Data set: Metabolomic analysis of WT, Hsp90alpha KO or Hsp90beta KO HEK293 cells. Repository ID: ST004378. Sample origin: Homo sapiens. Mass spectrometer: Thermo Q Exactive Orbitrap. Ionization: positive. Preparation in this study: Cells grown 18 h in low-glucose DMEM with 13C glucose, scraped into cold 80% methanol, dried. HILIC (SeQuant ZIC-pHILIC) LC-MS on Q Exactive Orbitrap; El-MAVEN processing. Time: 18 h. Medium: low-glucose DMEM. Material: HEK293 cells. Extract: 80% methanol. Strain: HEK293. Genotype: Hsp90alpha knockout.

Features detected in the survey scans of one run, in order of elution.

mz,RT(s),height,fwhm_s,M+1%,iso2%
170.129,54,4.6e4,44,-,-
292.035,74,4.3e4,91,-,-
96.922,88,3.5e4,90,-,-
223.884,94,3.3e4,36,-,-
196.865,95,4.6e4,70,-,-
198.862,95,4.4e4,73,-,-
198.010,95,3.9e4,74,-,-
165.925,96,4.9e4,39,-,-
214.942,96,3.2e4,50,-,-
128.953,99,7.6e4,64,-,-
103.074,104,5.4e4,7,-,-
536.165,105,2.2e5,14,56,30
610.183,105,2.2e5,14,63,50
88.445,105,1.0e5,4,-,-
702.462,105,7.7e4,10,48,-
452.321,105,3.8e4,10,-,-
836.614,105,3.2e4,9,-,-
84.507,105,3.1e4,12,-,-
88.570,106,2.4e5,16,-,-
644.421,106,2.3e5,14,40,-
630.405,106,1.9e5,12,37,-
684.202,106,1.7e5,11,61,45
808.583,106,1.5e5,12,55,-
614.410,106,1.4e5,12,35,-
708.488,106,1.4e5,12,51,-
88.695,106,7.9e4,5,-,-
570.384,106,7.4e4,10,-,-
718.573,106,7.1e4,12,57,-
752.556,106,7.0e4,15,48,-
750.541,106,6.4e4,13,55,-
781.555,106,5.1e4,7,-,-
88.320,106,4.7e4,12,-,-
415.309,106,4.5e4,13,-,-
748.526,106,3.9e4,9,-,-
716.478,106,3.3e4,7,-,-
840.567,106,3.0e4,12,-,-
454.300,108,3.6e5,12,27,-
572.363,108,2.9e5,13,27,-
730.537,108,2.0e5,11,36,-
512.343,108,1.7e5,12,28,-
